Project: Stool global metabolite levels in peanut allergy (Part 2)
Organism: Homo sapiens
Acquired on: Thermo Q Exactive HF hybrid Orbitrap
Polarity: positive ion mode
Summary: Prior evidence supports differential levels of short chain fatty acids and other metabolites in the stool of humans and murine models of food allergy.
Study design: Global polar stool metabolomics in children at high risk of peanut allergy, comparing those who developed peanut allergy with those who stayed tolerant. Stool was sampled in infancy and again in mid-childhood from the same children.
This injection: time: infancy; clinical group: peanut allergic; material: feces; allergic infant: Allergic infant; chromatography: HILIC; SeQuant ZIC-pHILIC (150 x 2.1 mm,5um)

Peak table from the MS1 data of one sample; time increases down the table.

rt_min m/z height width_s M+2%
3.58 635.0531 2.8e5 11 -
3.58 368.2188 2.5e5 21 -
3.58 605.3270 2.3e5 11 -
3.58 312.1914 2.1e5 19 -
3.58 548.2740 2.0e5 19 -
3.58 300.2170 1.9e5 10 -
3.58 336.1906 1.5e5 19 -
3.58 472.2241 1.4e5 12 -
3.58 570.0314 1.4e5 10 -
3.61 471.2226 6.2e5 23 25
3.61 522.2921 5.9e5 19 -
3.61 276.1435 4.8e5 33 -
3.61 537.2996 3.9e5 19 -
3.61 348.2020 3.1e5 17 -
3.61 314.1706 2.9e5 23 -
3.61 332.2180 2.3e5 17 -
3.61 454.2905 2.1e5 10 -
3.61 605.3316 2.0e5 14 -
3.61 85.0291 1.8e5 14 -
3.61 538.2861 1.7e5 11 -
3.61 425.1906 1.4e5 37 -
3.61 391.2856 1.4e5 40 -
3.61 425.2386 1.3e5 14 -
3.65 343.1858 6.6e5 17 -
3.65 638.3460 5.6e5 15 -
3.65 391.2070 4.5e5 52 -
3.65 307.1646 4.0e5 21 -
3.65 314.2322 3.5e5 23 -
3.65 534.0713 2.9e5 12 -
3.65 534.5198 2.7e5 10 -
3.65 621.3231 2.7e5 14 -
3.65 635.6339 2.6e5 17 -
3.65 554.3096 2.3e5 14 -
3.65 302.2073 2.2e5 17 -
3.65 587.3282 2.2e5 23 -
3.65 321.1443 2.2e5 25 -
3.65 659.3265 2.1e5 6 -
3.65 173.0745 1.8e5 12 -
3.65 863.4849 1.7e5 15 -
3.65 394.1340 1.3e5 10 -
